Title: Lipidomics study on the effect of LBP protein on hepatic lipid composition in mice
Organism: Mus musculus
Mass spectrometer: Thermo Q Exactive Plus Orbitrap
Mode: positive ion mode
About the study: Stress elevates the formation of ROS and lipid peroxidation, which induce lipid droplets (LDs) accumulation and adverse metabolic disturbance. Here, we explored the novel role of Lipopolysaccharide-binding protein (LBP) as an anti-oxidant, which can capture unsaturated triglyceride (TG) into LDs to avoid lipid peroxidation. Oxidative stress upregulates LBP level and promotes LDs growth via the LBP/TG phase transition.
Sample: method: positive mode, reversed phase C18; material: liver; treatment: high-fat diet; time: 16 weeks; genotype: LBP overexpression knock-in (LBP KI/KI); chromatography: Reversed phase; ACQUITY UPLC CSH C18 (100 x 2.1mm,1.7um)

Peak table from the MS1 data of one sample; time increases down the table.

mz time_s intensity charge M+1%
922.480 582 9.1e4 - -
814.563 583 1.2e6 1 44
711.500 583 4.6e5 1 56
706.544 583 3.0e5 - -
858.528 583 2.4e5 1 39
727.474 583 2.3e5 - -
480.553 585 4.5e5 1 35
546.489 585 2.0e5 - -
356.911 585 1.5e5 - -
216.924 585 9.3e4 - -
226.953 586 4.6e5 - -
790.577 586 3.1e5 1 52
278.894 586 8.7e4 - -
430.916 586 8.4e4 - -
267.160 586 8.3e4 - -
350.894 586 7.7e4 - -
380.216 586 7.5e4 - -
339.905 586 6.3e4 - -
288.923 588 6.1e5 - -
220.936 588 2.4e5 - -
304.896 588 2.1e5 - -
750.547 588 1.9e5 - -
742.578 588 1.3e5 - -
754.543 588 1.1e5 - -
362.928 588 7.9e4 - -
440.872 588 7.9e4 - -
434.855 588 7.7e4 - -
272.946 588 7.3e4 - -
418.882 588 6.4e4 - -
492.887 588 6.3e4 - -
637.484 589 5.9e5 1 45
661.484 589 3.8e5 1 38
632.529 589 3.6e5 - -
653.458 589 2.3e5 - -
677.458 589 1.5e5 - -
413.268 589 1.2e5 - -
424.899 589 1.2e5 - -
788.523 590 1.2e6 1 44
810.509 590 4.5e5 1 52
937.583 590 4.2e5 - -
